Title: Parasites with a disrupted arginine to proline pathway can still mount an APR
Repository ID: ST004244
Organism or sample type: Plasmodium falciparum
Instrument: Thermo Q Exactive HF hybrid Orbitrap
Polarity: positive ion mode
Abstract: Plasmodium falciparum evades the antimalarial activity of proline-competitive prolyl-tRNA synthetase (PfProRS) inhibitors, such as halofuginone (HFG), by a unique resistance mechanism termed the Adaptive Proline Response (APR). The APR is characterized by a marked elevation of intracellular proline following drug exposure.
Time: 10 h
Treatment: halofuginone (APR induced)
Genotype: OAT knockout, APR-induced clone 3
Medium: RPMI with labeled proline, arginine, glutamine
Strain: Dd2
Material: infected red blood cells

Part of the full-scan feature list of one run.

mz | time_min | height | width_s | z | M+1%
104.071 | 7.75 | 2.0e6 | 2 | 1 | 6
152.048 | 7.75 | 2.0e6 | 3 | - | -
288.022 | 7.75 | 1.2e6 | 3 | - | -
124.938 | 7.75 | 1.1e6 | 3 | - | -
87.044 | 7.75 | 7.5e5 | 3 | - | -
148.035 | 7.75 | 5.6e5 | 3 | - | -
86.060 | 7.75 | 5.1e5 | 1 | - | -
284.009 | 7.75 | 4.4e5 | 2 | - | -
612.324 | 7.75 | 4.3e5 | 3 | 1 | 25
216.923 | 7.76 | 5.9e5 | 1 | - | -
544.338 | 7.76 | 5.2e5 | 3 | 1 | 28
182.985 | 7.76 | 9.6e5 | 1 | 1 | 10
304.894 | 7.76 | 4.9e5 | 1 | - | -
104.107 | 7.76 | 4.0e5 | 1 | - | -
141.959 | 7.77 | 1.4e6 | 1 | - | -
100.076 | 7.77 | 2.4e6 | 4 | - | -
122.925 | 7.77 | 6.3e5 | 1 | - | -
197.041 | 7.78 | 4.9e5 | 1 | - | -
104.107 | 7.79 | 4.0e5 | 3 | - | -
322.844 | 7.79 | 4.4e5 | 4 | - | -
141.959 | 7.79 | 1.1e6 | 1 | - | -
300.862 | 7.79 | 1.1e6 | 8 | - | -
148.060 | 7.79 | 7.9e5 | 1 | - | -
135.067 | 7.79 | 6.1e5 | 1 | - | -
390.832 | 7.79 | 5.4e5 | 3 | - | -
452.853 | 7.79 | 4.3e5 | 3 | - | -
158.027 | 7.80 | 1.4e6 | 3 | - | -
338.860 | 7.80 | 9.1e5 | 4 | - | -
270.873 | 7.80 | 8.8e5 | 6 | - | -
384.866 | 7.80 | 4.8e5 | 4 | - | -
248.891 | 7.81 | 2.8e6 | 3 | - | -
190.912 | 7.81 | 1.6e6 | 1 | - | -
197.041 | 7.81 | 1.6e6 | 3 | - | -
316.878 | 7.81 | 1.6e6 | 7 | 1 | 4
174.938 | 7.81 | 1.5e6 | 2 | - | -
278.881 | 7.81 | 1.2e6 | 8 | - | -
378.900 | 7.81 | 1.1e6 | 7 | 1 | 8
135.067 | 7.81 | 9.4e5 | 1 | - | -
310.912 | 7.81 | 9.3e5 | 7 | 1 | 4
446.887 | 7.81 | 7.8e5 | 3 | 1 | 10
219.023 | 7.81 | 7.5e5 | 3 | - | -
182.902 | 7.81 | 6.0e5 | 8 | - | -
198.876 | 7.81 | 5.6e5 | 1 | - | -
106.951 | 7.81 | 1.9e6 | 3 | - | -
148.060 | 7.81 | 1.3e6 | 2 | 1 | 6
212.852 | 7.81 | 1.0e6 | 1 | - | -
302.984 | 7.81 | 5.0e5 | 3 | - | -
174.896 | 7.82 | 1.6e6 | 2 | - | -
264.865 | 7.82 | 1.4e6 | 2 | - | -
141.959 | 7.82 | 1.4e6 | 1 | - | -
124.923 | 7.82 | 1.3e6 | 2 | - | -
234.997 | 7.82 | 7.3e5 | 3 | - | -
182.985 | 7.82 | 1.4e6 | 1 | 1 | 5
213.015 | 7.82 | 1.1e6 | 3 | - | -
462.861 | 7.82 | 6.0e5 | 6 | - | -
394.874 | 7.82 | 9.7e5 | 6 | 1 | 7
354.834 | 7.82 | 5.0e5 | 6 | - | -
118.065 | 7.82 | 4.9e5 | 8 | - | -
400.840 | 7.82 | 4.6e5 | 6 | - | -
158.027 | 7.83 | 1.2e6 | 2 | - | -
332.852 | 7.83 | 1.1e6 | 6 | 1 | 3
252.045 | 7.83 | 6.2e5 | 7 | - | -
478.835 | 7.83 | 5.6e5 | 5 | 1 | 9
248.891 | 7.83 | 2.1e6 | 2 | - | -
198.876 | 7.83 | 7.7e5 | 2 | - | -
348.826 | 7.83 | 7.0e5 | 5 | - | -
124.087 | 7.83 | 6.6e5 | 2 | - | -
316.836 | 7.83 | 5.0e5 | 6 | - | -
294.854 | 7.83 | 4.6e5 | 6 | - | -
286.847 | 7.83 | 4.1e5 | 6 | - | -
274.873 | 7.84 | 2.9e6 | 5 | 1 | 4
190.912 | 7.84 | 2.3e6 | 2 | 1 | 2
174.896 | 7.84 | 2.2e6 | 2 | - | -
212.852 | 7.84 | 1.8e6 | 2 | - | -
264.865 | 7.84 | 1.7e6 | 3 | - | -
174.938 | 7.84 | 1.3e6 | 6 | - | -
206.886 | 7.84 | 1.0e6 | 3 | - | -
342.860 | 7.84 | 6.9e5 | 4 | 1 | 5
290.847 | 7.84 | 5.3e5 | 4 | - | -
410.848 | 7.85 | 7.1e5 | 5 | - | -
280.839 | 7.85 | 5.8e5 | 4 | - | -
198.185 | 7.85 | 3.1e6 | 2 | - | -
326.886 | 7.85 | 1.0e6 | 5 | 1 | 6
150.113 | 7.85 | 5.1e5 | 1 | - | -
104.107 | 7.86 | 3.0e6 | 2 | - | -
206.886 | 7.86 | 7.6e5 | 2 | - | -
248.891 | 7.87 | 1.8e6 | 2 | - | -
188.068 | 7.87 | 1.2e6 | 2 | - | -
150.113 | 7.88 | 1.9e6 | 2 | - | -
158.964 | 7.88 | 1.4e6 | 1 | 1 | 10
511.359 | 7.88 | 1.3e6 | 4 | - | -
182.985 | 7.88 | 1.2e6 | 1 | - | -
141.959 | 7.88 | 1.1e6 | 1 | - | -
144.982 | 7.88 | 6.2e5 | 4 | - | -
158.027 | 7.89 | 1.2e6 | 1 | - | -
100.076 | 7.89 | 2.5e6 | 5 | - | -
532.338 | 7.89 | 1.2e6 | 4 | 1 | 30
190.912 | 7.89 | 1.2e6 | 2 | - | -
130.159 | 7.89 | 5.2e5 | 1 | - | -
616.298 | 7.89 | 4.7e5 | 4 | 1 | 29
150.113 | 7.90 | 2.5e6 | 2 | 1 | 7
172.094 | 7.90 | 1.5e6 | 4 | 1 | 7
187.225 | 7.90 | 1.1e6 | 5 | - | -
188.068 | 7.90 | 1.7e6 | 3 | 1 | 6
164.128 | 7.90 | 4.2e5 | 7 | - | -
255.097 | 7.90 | 9.7e5 | 4 | - | -
158.027 | 7.91 | 1.5e6 | 2 | - | -
118.065 | 7.91 | 5.4e5 | 7 | - | -
198.185 | 7.92 | 3.5e6 | 7 | - | -
123.056 | 7.92 | 4.6e5 | 4 | - | -
130.159 | 7.93 | 5.5e5 | 3 | - | -
90.977 | 7.94 | 3.5e6 | 2 | - | -
124.087 | 7.94 | 8.7e5 | 6 | - | -
100.076 | 7.94 | 2.8e6 | 4 | - | -
144.982 | 7.95 | 7.2e5 | 5 | - | -
158.922 | 7.95 | 1.4e6 | 2 | - | -
232.917 | 7.95 | 1.2e6 | 6 | - | -
187.225 | 7.96 | 1.2e6 | 3 | - | -
130.159 | 7.96 | 6.2e5 | 1 | - | -
158.027 | 7.96 | 1.6e6 | 3 | - | -
124.087 | 7.96 | 8.2e5 | 2 | - | -
130.159 | 7.98 | 5.8e5 | 1 | - | -
158.964 | 7.98 | 9.4e5 | 1 | - | -
158.027 | 7.99 | 1.4e6 | 3 | 1 | 8
141.000 | 7.99 | 6.0e5 | 22 | - | -
216.085 | 7.99 | 9.5e5 | 11 | - | -
158.964 | 8.00 | 9.3e5 | 2 | - | -
102.128 | 8.00 | 8.3e5 | 2 | - | -
144.982 | 8.00 | 7.5e5 | 4 | - | -
90.977 | 8.01 | 2.4e6 | 2 | - | -
130.159 | 8.01 | 6.1e5 | 2 | - | -
370.052 | 8.01 | 6.1e5 | 6 | - | -
348.070 | 8.01 | 1.7e6 | 6 | 1 | 11
210.089 | 8.01 | 5.9e5 | 14 | 1 | 12
124.087 | 8.02 | 9.2e5 | 5 | - | -
130.159 | 8.02 | 6.3e5 | 5 | - | -
118.086 | 8.02 | 4.1e5 | 3 | - | -
100.076 | 8.03 | 2.7e6 | 4 | - | -
141.000 | 8.03 | 5.4e5 | 3 | - | -
120.102 | 8.03 | 4.0e5 | 2 | - | -
187.225 | 8.04 | 1.2e6 | 6 | - | -
158.027 | 8.05 | 1.2e6 | 2 | - | -
100.076 | 8.05 | 2.7e6 | 2 | - | -
241.102 | 8.05 | 1.1e6 | 1 | - | -
196.170 | 8.06 | 2.9e6 | 21 | - | -
102.128 | 8.06 | 9.2e5 | 11 | - | -
90.091 | 8.06 | 6.4e5 | 4 | - | -
100.076 | 8.07 | 2.8e6 | 5 | - | -
120.102 | 8.07 | 9.8e5 | 3 | 1 | 6
351.057 | 8.08 | 1.7e6 | 6 | 1 | 10
284.073 | 8.08 | 1.5e6 | 6 | - | -
575.098 | 8.08 | 7.4e5 | 2 | 1 | 17
403.028 | 8.08 | 6.4e5 | 3 | - | -
367.031 | 8.08 | 6.0e5 | 3 | - | -
559.124 | 8.08 | 1.7e6 | 2 | 1 | 15
285.065 | 8.08 | 8.3e5 | 7 | - | -
419.044 | 8.08 | 5.1e5 | 6 | - | -
141.959 | 8.10 | 2.5e6 | 2 | - | -
543.151 | 8.10 | 1.6e6 | 6 | 1 | 25
293.025 | 8.10 | 9.2e5 | 2 | - | -
132.066 | 8.10 | 8.7e5 | 4 | - | -
797.222 | 8.10 | 4.2e5 | 4 | - | -
775.240 | 8.11 | 5.7e5 | 3 | 1 | 30
753.258 | 8.11 | 4.0e5 | 4 | - | -
759.266 | 8.11 | 3.1e6 | 3 | 1 | 21
240.103 | 8.11 | 2.8e6 | 5 | - | -
240.106 | 8.11 | 2.8e6 | 4 | - | -
182.985 | 8.11 | 2.7e6 | 2 | - | -
196.170 | 8.11 | 2.6e6 | 2 | - | -
537.143 | 8.11 | 2.3e6 | 5 | 1 | 21
302.114 | 8.11 | 1.0e6 | 5 | - | -
262.084 | 8.11 | 8.2e5 | 5 | - | -
131.118 | 8.11 | 7.6e5 | 6 | - | -
715.303 | 8.11 | 6.1e5 | 3 | 1 | 32
80.948 | 8.11 | 5.9e5 | 2 | - | -
781.248 | 8.12 | 9.8e5 | 4 | - | -
158.027 | 8.12 | 1.9e6 | 4 | - | -
278.061 | 8.12 | 5.0e5 | 4 | - | -
263.091 | 8.12 | 1.3e6 | 5 | 1 | 11
262.087 | 8.12 | 1.0e6 | 5 | - | -
350.983 | 8.13 | 7.1e5 | 2 | - | -
99.092 | 8.13 | 5.5e5 | 4 | - | -
782.251 | 8.13 | 4.1e5 | 3 | - | -
261.081 | 8.14 | 9.8e5 | 2 | - | -
280.063 | 8.14 | 4.2e5 | 1 | - | -
100.076 | 8.15 | 3.1e6 | 1 | - | -
284.163 | 8.15 | 2.2e6 | 7 | 1 | 12
133.061 | 8.15 | 1.4e6 | 4 | - | -
134.118 | 8.15 | 8.8e5 | 4 | 1 | 11
575.098 | 8.15 | 5.7e5 | 3 | 1 | 21
158.027 | 8.16 | 1.7e6 | 1 | 1 | 8
301.041 | 8.16 | 4.6e5 | 6 | - | -
141.000 | 8.16 | 6.4e5 | 11 | - | -
118.065 | 8.17 | 5.9e5 | 11 | - | -
100.076 | 8.18 | 3.0e6 | 3 | - | -
124.087 | 8.18 | 1.6e6 | 4 | - | -
144.982 | 8.18 | 7.5e5 | 3 | - | -
142.948 | 8.18 | 2.1e6 | 3 | - | -
182.985 | 8.20 | 4.3e5 | 2 | - | -
277.062 | 8.20 | 3.1e6 | 3 | - | -
164.930 | 8.20 | 1.1e6 | 3 | - | -
194.115 | 8.20 | 6.7e5 | 1 | - | -
141.959 | 8.20 | 4.8e5 | 2 | - | -
144.982 | 8.21 | 8.7e5 | 2 | - | -
195.088 | 8.21 | 4.9e5 | 10 | - | -
146.980 | 8.21 | 4.1e5 | 6 | - | -
196.170 | 8.21 | 2.9e6 | 8 | - | -
100.076 | 8.21 | 2.9e6 | 2 | - | -
142.948 | 8.21 | 2.0e6 | 3 | - | -
152.093 | 8.21 | 7.0e5 | 1 | - | -
187.225 | 8.22 | 1.2e6 | 2 | - | -
164.930 | 8.22 | 1.0e6 | 2 | - | -
100.076 | 8.23 | 2.9e6 | 1 | - | -
118.065 | 8.23 | 5.2e5 | 1 | - | -
130.159 | 8.23 | 6.4e5 | 3 | - | -
144.982 | 8.24 | 8.9e5 | 2 | - | -
135.067 | 8.24 | 1.1e6 | 2 | - | -
116.071 | 8.24 | 6.1e5 | 1 | - | -
141.000 | 8.25 | 5.6e5 | 2 | - | -
174.075 | 8.25 | 6.0e5 | 4 | - | -
152.093 | 8.26 | 2.3e6 | 3 | - | -
147.076 | 8.26 | 7.1e5 | 5 | 1 | 6
117.068 | 8.26 | 4.9e5 | 1 | - | -
182.985 | 8.26 | 4.4e5 | 2 | - | -
146.980 | 8.26 | 4.2e5 | 3 | - | -
116.071 | 8.26 | 3.2e6 | 1 | - | -
135.067 | 8.26 | 1.1e6 | 2 | - | -
142.948 | 8.27 | 1.7e6 | 2 | - | -
117.068 | 8.27 | 1.8e6 | 1 | 1 | 8
158.027 | 8.28 | 1.7e6 | 7 | - | -
216.085 | 8.28 | 1.1e6 | 17 | - | -
231.116 | 8.28 | 7.1e5 | 15 | - | -
141.000 | 8.28 | 6.3e5 | 2 | - | -
118.065 | 8.28 | 5.7e5 | 3 | - | -
130.159 | 8.29 | 6.5e5 | 4 | - | -
144.982 | 8.29 | 1.0e6 | 5 | - | -
192.123 | 8.29 | 8.9e5 | 1 | - | -
182.985 | 8.29 | 5.0e5 | 1 | 1 | 7
247.159 | 8.29 | 4.8e5 | 4 | - | -
117.068 | 8.30 | 3.3e6 | 2 | - | -
142.948 | 8.30 | 1.6e6 | 1 | - | -
187.225 | 8.30 | 1.4e6 | 3 | - | -
152.093 | 8.30 | 9.6e5 | 2 | - | -
141.000 | 8.30 | 6.4e5 | 3 | - | -
118.065 | 8.31 | 5.9e5 | 3 | - | -
196.170 | 8.31 | 3.1e6 | 4 | - | -
117.074 | 8.31 | 4.6e5 | 2 | 1 | 11
142.948 | 8.32 | 1.5e6 | 2 | - | -
203.139 | 8.32 | 1.4e6 | 3 | 1 | 10
102.128 | 8.32 | 9.9e5 | 6 | - | -
125.090 | 8.32 | 8.1e5 | 8 | 1 | 3
172.133 | 8.32 | 5.9e5 | 14 | - | -
206.140 | 8.32 | 5.2e5 | 7 | - | -
192.123 | 8.32 | 2.0e6 | 3 | 1 | 9
90.977 | 8.32 | 7.5e5 | 2 | - | -
196.170 | 8.33 | 3.0e6 | 3 | - | -
102.128 | 8.33 | 9.7e5 | 2 | - | -
164.930 | 8.33 | 6.9e5 | 2 | - | -
187.225 | 8.34 | 1.1e6 | 1 | - | -
158.027 | 8.35 | 1.8e6 | 4 | - | -
216.085 | 8.35 | 1.1e6 | 16 | - | -
117.068 | 8.35 | 1.1e6 | 2 | - | -
248.164 | 8.36 | 2.0e6 | 11 | 1 | 14
354.096 | 8.36 | 4.7e5 | 4 | 1 | 13
359.113 | 8.36 | 4.5e5 | 4 | - | -
90.977 | 8.36 | 6.9e5 | 4 | - | -
130.159 | 8.36 | 6.6e5 | 3 | 1 | 11
144.982 | 8.37 | 9.8e5 | 2 | - | -
195.088 | 8.37 | 5.1e5 | 5 | - | -
146.980 | 8.37 | 4.9e5 | 7 | - | -
141.959 | 8.37 | 4.5e5 | 2 | - | -
196.170 | 8.37 | 3.1e6 | 5 | - | -
187.225 | 8.37 | 1.4e6 | 3 | - | -
102.128 | 8.37 | 1.0e6 | 2 | - | -
164.930 | 8.37 | 7.4e5 | 2 | - | -
100.076 | 8.38 | 3.1e6 | 7 | - | -
187.108 | 8.38 | 6.8e5 | 2 | - | -
158.027 | 8.38 | 1.6e6 | 2 | - | -
190.107 | 8.38 | 6.0e5 | 1 | - | -
195.088 | 8.39 | 5.2e5 | 2 | - | -
142.948 | 8.40 | 1.1e6 | 3 | - | -
187.108 | 8.40 | 5.8e5 | 2 | 1 | 11
247.174 | 8.40 | 4.7e5 | 3 | - | -
104.107 | 8.40 | 3.1e6 | 1 | 1 | 12
118.086 | 8.40 | 7.0e5 | 2 | - | -
90.977 | 8.40 | 6.1e5 | 2 | - | -
182.985 | 8.40 | 4.2e5 | 1 | - | -
184.986 | 8.41 | 6.4e5 | 5 | - | -
130.159 | 8.41 | 6.4e5 | 2 | - | -
190.107 | 8.41 | 1.1e6 | 2 | 1 | 9
158.027 | 8.42 | 2.1e6 | 4 | - | -
144.982 | 8.42 | 1.2e6 | 2 | - | -
190.108 | 8.42 | 1.1e6 | 2 | 1 | 9
141.000 | 8.42 | 6.6e5 | 7 | - | -
118.065 | 8.42 | 6.4e5 | 8 | - | -
195.088 | 8.43 | 4.7e5 | 5 | - | -
187.225 | 8.45 | 1.3e6 | 2 | - | -
142.948 | 8.45 | 9.6e5 | 3 | - | -
288.289 | 8.45 | 6.8e5 | 72 | - | -
182.985 | 8.45 | 4.8e5 | 1 | 1 | 13
141.959 | 8.46 | 1.7e6 | 1 | - | -
199.189 | 8.46 | 4.9e5 | 2 | - | -
100.076 | 8.46 | 3.0e6 | 5 | - | -
102.128 | 8.47 | 1.1e6 | 5 | - | -
90.977 | 8.47 | 6.4e5 | 3 | - | -
186.981 | 8.48 | 6.2e5 | 5 | - | -
141.959 | 8.48 | 2.1e6 | 1 | 1 | 3
182.985 | 8.48 | 1.7e6 | 1 | 1 | 6
132.077 | 8.49 | 3.5e6 | 1 | - | -
144.982 | 8.49 | 1.6e6 | 3 | - | -
160.133 | 8.49 | 4.8e5 | 1 | - | -
100.076 | 8.50 | 3.0e6 | 2 | - | -
124.087 | 8.50 | 2.6e6 | 2 | - | -
218.139 | 8.50 | 7.7e5 | 4 | 1 | 12
199.157 | 8.50 | 2.2e6 | 3 | 2 | 32
184.986 | 8.50 | 1.5e6 | 2 | - | -
102.128 | 8.50 | 1.1e6 | 2 | - | -
170.033 | 8.50 | 5.7e5 | 2 | - | -
154.059 | 8.51 | 7.1e5 | 2 | - | -
144.982 | 8.51 | 1.2e6 | 3 | - | -
146.980 | 8.51 | 6.8e5 | 7 | - | -
118.086 | 8.51 | 6.2e5 | 1 | - | -
143.959 | 8.52 | 5.9e5 | 5 | - | -
125.986 | 8.52 | 5.1e5 | 13 | - | -
214.093 | 8.52 | 4.2e5 | 1 | 1 | 18
158.027 | 8.53 | 1.6e6 | 2 | - | -
105.110 | 8.53 | 1.6e6 | 1 | - | -
125.986 | 8.53 | 4.1e5 | 2 | - | -
187.225 | 8.53 | 1.4e6 | 6 | - | -
118.086 | 8.53 | 7.5e5 | 3 | - | -
142.948 | 8.53 | 7.3e5 | 2 | - | -
170.033 | 8.53 | 7.0e5 | 2 | - | -
143.959 | 8.53 | 6.7e5 | 1 | - | -
197.173 | 8.53 | 5.0e5 | 30 | - | -
164.930 | 8.54 | 4.8e5 | 2 | - | -
141.959 | 8.54 | 1.4e6 | 1 | - | -
143.959 | 8.55 | 7.2e5 | 1 | - | -
253.121 | 8.56 | 4.6e5 | 4 | 1 | 13
144.982 | 8.56 | 1.5e6 | 9 | - | -
146.980 | 8.56 | 6.7e5 | 3 | - | -
102.128 | 8.56 | 9.9e5 | 2 | - | -
158.027 | 8.57 | 1.5e6 | 1 | - | -
118.086 | 8.57 | 7.7e5 | 1 | - | -
440.139 | 8.57 | 6.5e5 | 9 | 2 | 58
184.986 | 8.58 | 2.0e6 | 5 | - | -
194.115 | 8.58 | 6.0e5 | 12 | - | -
195.088 | 8.58 | 5.7e5 | 6 | - | -
139.988 | 8.58 | 4.9e5 | 8 | - | -
90.977 | 8.58 | 4.1e5 | 4 | - | -
141.959 | 8.58 | 2.5e6 | 1 | - | -
130.159 | 8.58 | 7.0e5 | 6 | - | -
140.996 | 8.59 | 4.1e5 | 2 | 1 | 7
139.988 | 8.59 | 6.0e5 | 1 | - | -
159.969 | 8.59 | 5.4e5 | 2 | - | -
118.065 | 8.60 | 5.5e5 | 2 | - | -
125.986 | 8.60 | 5.0e5 | 4 | - | -
102.128 | 8.61 | 9.9e5 | 2 | - | -
160.097 | 8.61 | 8.9e5 | 4 | - | -
164.930 | 8.61 | 4.1e5 | 10 | - | -
187.225 | 8.62 | 1.4e6 | 6 | - | -
130.159 | 8.62 | 6.8e5 | 2 | - | -
172.133 | 8.62 | 6.4e5 | 19 | - | -
100.076 | 8.63 | 2.9e6 | 1 | - | -
159.969 | 8.63 | 8.1e5 | 1 | - | -
118.065 | 8.63 | 5.6e5 | 2 | - | -
175.054 | 8.64 | 1.3e6 | 3 | 1 | 6
172.956 | 8.64 | 6.6e5 | 1 | - | -
98.512 | 8.64 | 4.5e5 | 2 | - | -
100.076 | 8.64 | 2.7e6 | 1 | - | -
118.086 | 8.65 | 8.0e5 | 7 | - | -
125.986 | 8.65 | 4.4e5 | 3 | - | -
102.128 | 8.65 | 9.9e5 | 3 | - | -
158.027 | 8.66 | 1.9e6 | 7 | - | -
172.956 | 8.66 | 1.1e6 | 1 | - | -
141.000 | 8.66 | 6.5e5 | 7 | - | -
146.980 | 8.66 | 6.2e5 | 6 | - | -
184.986 | 8.67 | 2.4e6 | 6 | - | -
159.969 | 8.67 | 1.1e6 | 3 | 1 | 3
287.888 | 8.67 | 1.1e6 | 2 | - | -
113.964 | 8.67 | 6.9e5 | 3 | - | -
98.512 | 8.67 | 6.7e5 | 2 | - | -
131.930 | 8.67 | 6.0e5 | 2 | - | -
118.065 | 8.67 | 5.4e5 | 2 | - | -
172.956 | 8.67 | 1.5e6 | 2 | - | -
97.969 | 8.67 | 8.2e5 | 2 | - | -
197.173 | 8.67 | 4.2e5 | 22 | - | -
100.076 | 8.68 | 3.0e6 | 3 | - | -
102.128 | 8.68 | 9.2e5 | 1 | - | -
216.085 | 8.68 | 1.1e6 | 16 | - | -
187.225 | 8.69 | 1.3e6 | 1 | - | -
130.159 | 8.69 | 6.8e5 | 4 | - | -
172.133 | 8.69 | 5.6e5 | 2 | - | -
195.088 | 8.69 | 4.8e5 | 6 | - | -
255.101 | 8.69 | 2.1e6 | 5 | 1 | 8
124.087 | 8.69 | 1.3e6 | 3 | - | -
184.986 | 8.70 | 2.5e6 | 4 | - | -
172.956 | 8.70 | 1.5e6 | 1 | - | -
159.969 | 8.70 | 1.2e6 | 3 | 1 | 3
113.964 | 8.70 | 7.4e5 | 4 | - | -
140.996 | 8.70 | 5.5e5 | 7 | - | -
